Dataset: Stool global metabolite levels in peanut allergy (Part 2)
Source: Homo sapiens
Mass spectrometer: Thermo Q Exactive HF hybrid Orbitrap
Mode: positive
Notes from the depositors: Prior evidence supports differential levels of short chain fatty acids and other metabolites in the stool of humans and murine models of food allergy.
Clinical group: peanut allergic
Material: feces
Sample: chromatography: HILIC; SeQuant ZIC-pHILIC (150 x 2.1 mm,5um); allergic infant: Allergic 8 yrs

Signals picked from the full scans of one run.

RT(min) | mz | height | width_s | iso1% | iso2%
3.19 | 672.9089 | 4.5e5 | 23 | - | -
3.19 | 443.2708 | 4.4e5 | 13 | 47 | -
3.19 | 401.2640 | 3.6e5 | 17 | 37 | -
3.19 | 716.9347 | 3.5e5 | 13 | 65 | -
3.19 | 507.3670 | 3.1e5 | 27 | 34 | -
3.19 | 514.3732 | 2.8e5 | 24 | - | -
3.19 | 353.1903 | 2.4e5 | 14 | - | -
3.19 | 525.3817 | 2.3e5 | 20 | - | -
3.19 | 198.1492 | 2.2e5 | 12 | - | -
3.19 | 542.6751 | 2.2e5 | 8 | 69 | -
3.19 | 556.3882 | 2.1e5 | 21 | - | -
3.19 | 498.6421 | 2.0e5 | 22 | - | -
3.19 | 399.7463 | 2.0e5 | 11 | - | -
3.19 | 512.3561 | 2.0e5 | 20 | - | -
3.19 | 275.1754 | 2.0e5 | 18 | - | -
3.19 | 540.3879 | 1.9e5 | 18 | 38 | -
3.19 | 224.1858 | 1.8e5 | 13 | - | -
3.19 | 200.1283 | 1.7e5 | 9 | - | -
3.19 | 607.3731 | 1.7e5 | 14 | - | -
3.19 | 354.2850 | 1.5e5 | 38 | - | -
3.19 | 487.3032 | 1.5e5 | 16 | 62 | -
3.19 | 355.1851 | 1.5e5 | 16 | - | -
3.19 | 273.1596 | 1.4e5 | 23 | - | -
3.19 | 455.3386 | 1.4e5 | 17 | - | -
3.19 | 510.3420 | 1.4e5 | 22 | - | -
3.19 | 741.4682 | 1.4e5 | 14 | - | -
3.19 | 848.5159 | 1.3e5 | 24 | 95 | -
3.19 | 453.3234 | 1.3e5 | 13 | - | -
3.19 | 538.3726 | 1.2e5 | 27 | - | -
3.19 | 469.3330 | 1.1e5 | 26 | - | -
3.22 | 391.2830 | 7.5e5 | 17 | 22 | -
3.22 | 650.3943 | 7.4e5 | 21 | 66 | -
3.22 | 694.4226 | 7.1e5 | 19 | 74 | -
3.22 | 736.4329 | 6.4e5 | 16 | 32 | -
3.22 | 379.2477 | 6.3e5 | 14 | 23 | -
3.22 | 738.9496 | 4.9e5 | 19 | - | -
3.22 | 401.2610 | 4.7e5 | 16 | 29 | -
3.22 | 738.4477 | 4.5e5 | 21 | 72 | -
3.22 | 514.3768 | 4.1e5 | 13 | - | -
3.22 | 628.8822 | 4.0e5 | 23 | 25 | -
3.22 | 625.3594 | 3.7e5 | 16 | - | -
3.22 | 497.3461 | 3.3e5 | 18 | - | -
3.22 | 512.9852 | 3.2e5 | 15 | 83 | -
3.22 | 337.1756 | 3.0e5 | 12 | - | -
3.22 | 824.4855 | 2.7e5 | 17 | 34 | -
3.22 | 423.2737 | 2.5e5 | 23 | 62 | -
3.22 | 353.1881 | 2.3e5 | 10 | - | -
3.22 | 479.3388 | 2.3e5 | 22 | - | -
3.22 | 513.3178 | 2.1e5 | 24 | 79 | -
3.22 | 487.3452 | 2.0e5 | 19 | - | -
3.22 | 589.3033 | 2.0e5 | 13 | - | -
3.22 | 558.3981 | 2.0e5 | 10 | - | -
3.22 | 378.2381 | 2.0e5 | 14 | - | -
3.22 | 220.0463 | 1.9e5 | 10 | - | -
3.22 | 556.3823 | 1.8e5 | 14 | - | -
3.22 | 540.8358 | 1.8e5 | 18 | 63 | -
3.22 | 516.3887 | 1.7e5 | 17 | - | -
3.22 | 229.1437 | 1.7e5 | 13 | - | -
3.22 | 423.2467 | 1.7e5 | 12 | - | -
3.22 | 467.3002 | 1.7e5 | 21 | - | -
3.22 | 453.3196 | 1.7e5 | 12 | - | -
3.22 | 237.1488 | 1.7e5 | 25 | - | -
3.22 | 257.1740 | 1.6e5 | 17 | - | -
3.22 | 486.3420 | 1.6e5 | 15 | - | -
3.22 | 344.2537 | 1.5e5 | 14 | - | -
3.22 | 572.3779 | 1.5e5 | 15 | - | -
3.22 | 542.4031 | 1.5e5 | 15 | 40 | -
3.22 | 509.3823 | 1.5e5 | 35 | - | -
3.22 | 357.2645 | 1.5e5 | 7 | - | -
3.22 | 541.3720 | 1.5e5 | 17 | - | -
3.22 | 276.1232 | 1.4e5 | 11 | - | -
3.22 | 488.3587 | 1.4e5 | 19 | - | -
3.22 | 373.2737 | 1.4e5 | 14 | - | -
3.22 | 88.0763 | 1.3e5 | 15 | - | -
3.22 | 201.0466 | 1.3e5 | 12 | - | -
3.22 | 583.2593 | 1.3e5 | 12 | - | -
3.22 | 246.1701 | 1.3e5 | 12 | - | -
3.22 | 443.3181 | 1.3e5 | 17 | - | -
3.22 | 433.3337 | 1.2e5 | 26 | - | -
3.22 | 504.3379 | 1.2e5 | 13 | - | -
3.22 | 439.3182 | 1.1e5 | 13 | - | -
3.22 | 473.3632 | 1.1e5 | 26 | - | -
3.22 | 587.2902 | 1.1e5 | 9 | - | -
3.25 | 391.2852 | 7.2e5 | 18 | 22 | -
3.25 | 628.3862 | 6.5e5 | 18 | 59 | -
3.25 | 584.3551 | 5.7e5 | 22 | 71 | -
3.25 | 377.2336 | 5.6e5 | 16 | 37 | -
3.25 | 423.2857 | 5.0e5 | 12 | 25 | -
3.25 | 780.4577 | 3.9e5 | 17 | 58 | -
3.25 | 409.3156 | 3.9e5 | 15 | - | -
3.25 | 760.4609 | 3.9e5 | 17 | 89 | -
3.25 | 625.3631 | 3.8e5 | 15 | - | -
3.25 | 562.8420 | 3.1e5 | 12 | - | -
3.25 | 497.3495 | 3.1e5 | 17 | - | -
3.25 | 527.6577 | 3.0e5 | 17 | 78 | -
3.25 | 523.3618 | 3.0e5 | 28 | 32 | -
3.25 | 527.9995 | 2.9e5 | 12 | 51 | -
3.25 | 466.3513 | 2.9e5 | 11 | - | -
3.25 | 355.2199 | 2.8e5 | 14 | - | -
3.25 | 584.8555 | 2.8e5 | 16 | - | -
3.25 | 479.3361 | 2.7e5 | 24 | - | -
3.25 | 512.3618 | 2.6e5 | 22 | - | -
3.25 | 427.3059 | 2.4e5 | 20 | - | -
3.25 | 505.3557 | 2.3e5 | 27 | - | -
3.25 | 299.1853 | 2.3e5 | 7 | - | -
3.25 | 489.3611 | 2.1e5 | 25 | - | -
3.25 | 291.1339 | 1.9e5 | 14 | - | -
3.25 | 372.2588 | 1.8e5 | 11 | - | -
3.25 | 558.4020 | 1.6e5 | 33 | - | -
3.25 | 572.0195 | 1.5e5 | 16 | - | -
3.25 | 242.1385 | 1.5e5 | 23 | - | -
3.25 | 398.2900 | 1.3e5 | 12 | - | -
3.25 | 431.3173 | 1.1e5 | 29 | - | -
3.28 | 421.2584 | 6.3e5 | 17 | 38 | -
3.28 | 399.2455 | 6.3e5 | 16 | 35 | -
3.28 | 562.3462 | 5.8e5 | 14 | 40 | -
3.28 | 357.2353 | 5.6e5 | 18 | 26 | -
3.28 | 696.4358 | 5.3e5 | 14 | 31 | -
3.28 | 606.8690 | 5.2e5 | 14 | - | -
3.28 | 236.1283 | 5.2e5 | 11 | - | -
3.28 | 390.1658 | 4.9e5 | 14 | - | -
3.28 | 518.3149 | 4.8e5 | 13 | - | -
3.28 | 600.3699 | 3.9e5 | 5 | 30 | -
3.28 | 609.3862 | 3.6e5 | 9 | - | -
3.28 | 496.3039 | 3.5e5 | 17 | 74 | -
3.28 | 227.1390 | 3.4e5 | 17 | - | -
3.28 | 180.0991 | 3.3e5 | 11 | - | -
3.28 | 620.3468 | 3.3e5 | 13 | - | -
3.28 | 740.4640 | 3.1e5 | 16 | - | -
3.28 | 782.9738 | 3.1e5 | 16 | - | -
3.28 | 465.2869 | 2.9e5 | 9 | - | -
3.28 | 542.3345 | 2.9e5 | 20 | 79 | -
3.28 | 392.2866 | 2.9e5 | 10 | - | -
3.28 | 215.0960 | 2.8e5 | 11 | - | -
3.28 | 335.1967 | 2.7e5 | 15 | - | -
3.28 | 523.3657 | 2.6e5 | 24 | 37 | -
3.28 | 804.4870 | 2.4e5 | 20 | 109 | -
3.28 | 442.3152 | 2.4e5 | 27 | - | -
3.28 | 468.3312 | 2.4e5 | 18 | - | -
3.28 | 483.6326 | 2.3e5 | 19 | - | -
3.28 | 557.0151 | 2.2e5 | 20 | 69 | -
3.28 | 482.3086 | 2.0e5 | 17 | - | -
3.28 | 519.3337 | 1.9e5 | 17 | - | -
3.28 | 471.3476 | 1.9e5 | 13 | - | -
3.28 | 494.2935 | 1.8e5 | 16 | - | -
3.28 | 481.3532 | 1.8e5 | 29 | - | -
3.28 | 784.4876 | 1.8e5 | 17 | - | -
3.28 | 453.2964 | 1.8e5 | 16 | - | -
3.28 | 282.1699 | 1.7e5 | 11 | - | -
3.28 | 487.2966 | 1.6e5 | 17 | - | -
3.28 | 868.5090 | 1.5e5 | 17 | - | -
3.28 | 537.3404 | 1.5e5 | 19 | - | -
3.28 | 257.1283 | 1.5e5 | 9 | - | -
3.28 | 480.3668 | 1.5e5 | 36 | - | -
3.31 | 628.3817 | 7.2e5 | 20 | 53 | -
3.31 | 210.1126 | 5.1e5 | 11 | - | -
3.31 | 518.3202 | 3.5e5 | 19 | - | -
3.31 | 595.6066 | 2.7e5 | 13 | 49 | -
3.31 | 482.3133 | 2.0e5 | 21 | - | -
3.31 | 328.2331 | 2.0e5 | 13 | - | -
3.31 | 539.3602 | 1.7e5 | 20 | - | -
3.31 | 785.5894 | 1.6e5 | 9 | - | -
3.31 | 572.3812 | 1.6e5 | 10 | - | -
3.31 | 233.1108 | 1.5e5 | 10 | - | -
3.31 | 421.2694 | 1.4e5 | 14 | - | -
3.31 | 324.0829 | 1.4e5 | 10 | - | -
3.31 | 528.3549 | 1.3e5 | 15 | - | -
3.31 | 396.2746 | 1.3e5 | 14 | - | -
3.31 | 196.1333 | 1.2e5 | 13 | - | -
3.34 | 716.4350 | 5.4e5 | 27 | 81 | -
3.34 | 562.3392 | 4.7e5 | 20 | - | -
3.34 | 540.3276 | 4.4e5 | 17 | 67 | -
3.34 | 335.1587 | 3.6e5 | 11 | - | -
3.34 | 175.0900 | 2.7e5 | 8 | - | -
3.34 | 299.1866 | 2.6e5 | 18 | - | -
3.34 | 474.2895 | 2.5e5 | 17 | - | -
3.34 | 444.3305 | 2.3e5 | 27 | - | -
3.34 | 327.2157 | 2.1e5 | 11 | - | -
3.34 | 412.3075 | 2.0e5 | 10 | - | -
3.34 | 495.3298 | 2.0e5 | 20 | - | -
3.34 | 430.2632 | 2.0e5 | 18 | - | -
3.34 | 385.2121 | 1.9e5 | 15 | - | -
3.34 | 571.6901 | 1.7e5 | 25 | - | -
3.34 | 626.3625 | 1.6e5 | 13 | - | -
3.34 | 440.2998 | 1.6e5 | 35 | - | -
3.37 | 279.1700 | 7.2e5 | 21 | 11 | -
3.37 | 516.2992 | 7.0e5 | 13 | - | -
3.37 | 223.1441 | 6.4e5 | 12 | - | -
3.37 | 619.3496 | 6.4e5 | 17 | 35 | -
3.37 | 472.2733 | 5.5e5 | 12 | 16 | -
3.37 | 468.3667 | 5.1e5 | 17 | 34 | -
3.37 | 307.1036 | 5.0e5 | 10 | - | -
3.37 | 122.0965 | 4.1e5 | 12 | - | -
3.37 | 595.0871 | 4.1e5 | 15 | 36 | -
3.37 | 595.6149 | 3.9e5 | 15 | 34 | -
3.37 | 214.1437 | 3.1e5 | 14 | - | -
3.37 | 597.1025 | 3.1e5 | 15 | - | -
3.37 | 597.6310 | 2.8e5 | 13 | - | -
3.37 | 412.3047 | 2.7e5 | 15 | - | -
3.37 | 375.2885 | 2.4e5 | 11 | - | -
